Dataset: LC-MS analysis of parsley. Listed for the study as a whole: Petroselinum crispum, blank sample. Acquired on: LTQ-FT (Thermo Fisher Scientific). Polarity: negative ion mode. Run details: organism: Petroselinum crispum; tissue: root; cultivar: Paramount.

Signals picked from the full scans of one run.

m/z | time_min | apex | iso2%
273.9599 | 9.76 | 1.2e5 | -
388.9371 | 9.80 | 2.2e5 | -
558.9104 | 9.80 | 7.9e4 | -
501.9207 | 9.84 | 3.0e5 | -
588.9026 | 9.86 | 1.4e5 | -
472.9250 | 9.89 | 1.2e5 | -
586.9055 | 9.91 | 2.2e5 | -
730.8795 | 9.91 | 1.1e5 | -
386.9392 | 9.94 | 5.9e5 | -
587.9062 | 9.94 | 1.5e5 | -
500.9198 | 9.96 | 6.2e5 | -
502.9175 | 9.96 | 3.2e5 | 18
615.9010 | 9.96 | 1.2e5 | -
729.8816 | 9.99 | 1.0e5 | -
589.9038 | 9.99 | 7.8e4 | -
272.9589 | 10.02 | 6.4e5 | 23
614.9001 | 10.02 | 1.7e5 | -
728.8811 | 10.02 | 8.5e4 | -
616.8975 | 10.05 | 1.0e5 | -
516.8976 | 10.15 | 1.1e5 | 41
320.8363 | 10.94 | 1.1e5 | -
496.7110 | 10.94 | 8.7e4 | -
550.6690 | 10.94 | 8.4e4 | -
556.7185 | 11.05 | 9.5e4 | -
640.6796 | 11.05 | 8.3e4 | -
700.7143 | 11.14 | 1.1e5 | 49
600.7799 | 11.14 | 8.6e4 | -
448.8310 | 11.14 | 7.9e4 | -
632.7276 | 11.18 | 2.3e5 | -
548.7664 | 11.18 | 2.2e5 | 47
464.8050 | 11.18 | 2.1e5 | -
716.6881 | 11.18 | 1.8e5 | 48
380.8435 | 11.18 | 1.7e5 | -
565.0475 | 11.18 | 1.6e5 | -
616.7535 | 11.18 | 1.5e5 | -
296.8822 | 11.18 | 1.4e5 | -
800.6499 | 11.18 | 1.4e5 | 58
532.7923 | 11.18 | 1.3e5 | -
784.6759 | 11.18 | 1.2e5 | -
884.6113 | 11.18 | 1.2e5 | -
634.7254 | 11.18 | 1.1e5 | -
868.6373 | 11.18 | 1.0e5 | 60
684.7406 | 11.18 | 9.0e4 | -
952.5995 | 11.18 | 8.7e4 | -
886.6096 | 11.18 | 8.4e4 | -
852.6638 | 11.18 | 7.8e4 | -
964.8379 | 11.25 | 8.1e4 | -
600.7375 | 11.29 | 1.5e5 | -
562.9565 | 11.29 | 8.7e4 | -
806.6158 | 11.29 | 8.7e4 | -
962.2549 | 11.29 | 8.6e4 | -
516.7762 | 11.32 | 1.6e5 | -
652.7086 | 11.32 | 1.3e5 | -
432.8148 | 11.32 | 1.1e5 | -
568.7477 | 11.32 | 1.1e5 | -
684.6979 | 11.32 | 1.0e5 | -
843.1056 | 11.32 | 9.4e4 | -
348.8537 | 11.32 | 9.3e4 | -
722.6538 | 11.32 | 8.7e4 | -
517.7194 | 11.32 | 8.2e4 | -
750.2117 | 11.32 | 8.2e4 | -
890.5775 | 11.32 | 8.0e4 | -
736.6690 | 11.32 | 7.9e4 | -
284.0986 | 11.50 | 8.4e4 | -
311.1095 | 11.54 | 2.0e5 | -
606.0742 | 11.57 | 7.8e4 | -
355.0880 | 11.70 | 8.3e4 | -
517.1407 | 11.76 | 9.8e4 | -
243.0388 | 11.79 | 1.1e5 | -
145.0618 | 11.83 | 8.5e4 | -
291.1307 | 11.86 | 1.3e6 | 1
394.2305 | 11.90 | 4.1e5 | -
415.1567 | 11.90 | 1.3e5 | -
145.0615 | 11.90 | 8.2e4 | -
395.2144 | 11.97 | 1.1e5 | -
325.1250 | 12.05 | 2.2e5 | -
396.1984 | 12.05 | 8.4e4 | -
386.1302 | 12.05 | 8.0e4 | -
326.1091 | 12.08 | 2.0e5 | 10
271.0669 | 12.08 | 1.2e5 | -
427.1220 | 12.14 | 1.9e5 | -
490.1775 | 12.14 | 1.1e5 | -
195.0512 | 12.14 | 9.8e4 | -
195.0505 | 12.14 | 8.2e4 | -
441.1013 | 12.14 | 8.1e4 | -
328.1245 | 12.17 | 2.6e6 | 1
279.0486 | 12.17 | 4.4e5 | 3
377.1298 | 12.17 | 4.2e5 | 4
537.1670 | 12.19 | 1.7e5 | 6
461.1275 | 12.19 | 9.8e4 | -
488.1620 | 12.19 | 9.5e4 | -
327.1406 | 12.22 | 8.8e5 | 2
227.0772 | 12.25 | 7.0e5 | 2
409.1561 | 12.25 | 2.2e5 | -
181.0712 | 12.29 | 2.3e5 | -
181.0719 | 12.29 | 1.6e5 | -
271.0670 | 12.32 | 3.9e5 | -
355.1357 | 12.32 | 8.2e4 | -
419.1405 | 12.35 | 2.8e5 | -
433.1199 | 12.35 | 8.0e4 | -
489.1936 | 12.35 | 7.6e4 | -
389.1300 | 12.38 | 1.6e5 | -
601.1386 | 12.40 | 5.6e5 | 4
650.2145 | 12.40 | 4.4e5 | 4
649.2306 | 12.44 | 5.7e5 | 6
893.2995 | 12.44 | 1.2e5 | -
225.0615 | 12.44 | 1.1e5 | -
549.1665 | 12.47 | 5.0e6 | 3
593.1567 | 12.47 | 1.3e6 | 5
503.1619 | 12.47 | 4.8e5 | -
1105.3085 | 12.47 | 3.8e5 | 15
1153.4025 | 12.47 | 2.6e5 | 14
1007.3316 | 12.47 | 2.4e5 | 16
1097.3270 | 12.47 | 1.8e5 | 19
1052.3302 | 12.47 | 1.8e5 | -
891.2833 | 12.47 | 1.6e5 | -
805.2284 | 12.47 | 1.2e5 | -
387.1143 | 12.47 | 1.1e5 | -
223.0460 | 12.47 | 9.4e4 | -
614.7441 | 12.47 | 7.9e4 | -
1053.3373 | 12.50 | 1.7e6 | 13
347.1194 | 12.50 | 4.6e5 | -
539.1384 | 12.50 | 1.2e5 | 36
1304.4159 | 12.50 | 1.2e5 | -
225.0618 | 12.50 | 1.0e5 | -
165.0400 | 12.50 | 9.0e4 | -
1043.3091 | 12.50 | 8.1e4 | 28
1056.3242 | 12.50 | 7.8e4 | -
741.2300 | 12.53 | 3.4e5 | 9
603.1250 | 12.53 | 2.5e5 | 5
345.1038 | 12.53 | 1.5e5 | 8
375.1145 | 12.53 | 1.4e5 | -
727.2144 | 12.53 | 1.2e5 | -
669.2086 | 12.57 | 2.2e6 | 5
1173.3802 | 12.57 | 2.4e5 | 16
1070.3281 | 12.60 | 7.3e5 | 13
711.2200 | 12.60 | 1.4e5 | 18
639.1993 | 12.60 | 8.6e4 | -
331.0881 | 12.60 | 7.8e4 | -
566.1567 | 12.63 | 3.8e6 | 3
244.0675 | 12.63 | 1.3e5 | -
272.0624 | 12.63 | 7.7e4 | -
667.1091 | 12.66 | 1.4e5 | -
509.1725 | 12.66 | 1.2e5 | -
910.2907 | 12.66 | 8.8e4 | -
406.1201 | 12.72 | 3.3e5 | -
1250.4207 | 12.72 | 1.0e5 | 15
374.0940 | 12.76 | 1.2e5 | -
908.2746 | 12.79 | 1.4e5 | -
505.0565 | 12.79 | 1.4e5 | -
579.1782 | 12.79 | 8.2e4 | -
441.0723 | 12.79 | 7.8e4 | -
507.1569 | 12.82 | 4.5e5 | -
891.2846 | 12.82 | 2.5e5 | -
609.1888 | 12.82 | 1.8e5 | -
616.2209 | 12.82 | 1.6e5 | -
781.2020 | 12.82 | 1.4e5 | -
773.2205 | 12.82 | 9.0e4 | -
746.2194 | 12.85 | 5.3e6 | 5
1088.3395 | 12.85 | 3.8e5 | 18
431.1045 | 12.85 | 2.3e5 | -
477.1464 | 12.89 | 3.5e5 | 4
404.1042 | 12.95 | 1.3e7 | 2
387.1140 | 13.05 | 8.0e6 | 2
683.2254 | 13.05 | 1.3e6 | 6
729.2096 | 13.05 | 1.1e5 | -
341.1089 | 13.08 | 1.2e6 | 2
1025.3429 | 13.08 | 4.0e5 | -
729.2296 | 13.15 | 1.5e7 | 5
1071.3492 | 13.18 | 6.1e5 | 13
1367.4638 | 13.18 | 9.1e4 | -
549.1671 | 13.32 | 2.0e6 | 3
891.2832 | 13.32 | 2.0e6 | 6
551.1827 | 13.35 | 2.1e6 | 3
1053.3391 | 13.35 | 5.5e5 | 23
566.1575 | 13.35 | 2.8e5 | 5
845.2792 | 13.35 | 1.7e5 | -
893.3037 | 13.35 | 1.5e5 | 12
908.2750 | 13.35 | 1.3e5 | -
711.2205 | 13.35 | 1.2e5 | 11
503.1622 | 13.35 | 1.2e5 | -
1187.3971 | 13.35 | 1.2e5 | -
1233.4038 | 13.35 | 1.2e5 | -
209.0668 | 13.35 | 1.0e5 | -
713.2359 | 13.38 | 4.6e5 | 6
1070.3268 | 13.38 | 9.1e4 | -
1217.4084 | 13.38 | 8.6e4 | 24
593.1575 | 13.38 | 8.2e4 | -
1199.3976 | 13.41 | 2.0e5 | -
401.1303 | 13.41 | 1.4e5 | -
695.2245 | 13.43 | 1.7e6 | 5
1037.3430 | 13.43 | 3.8e5 | 16
533.1718 | 13.47 | 8.1e6 | 2
383.1194 | 13.47 | 9.3e5 | 2
875.2885 | 13.47 | 6.4e5 | 12
191.0557 | 13.47 | 1.8e5 | -
191.0563 | 13.47 | 1.8e5 | -
665.2151 | 13.50 | 1.1e5 | -
605.1576 | 13.50 | 1.1e5 | -
415.1094 | 13.54 | 4.2e5 | 4
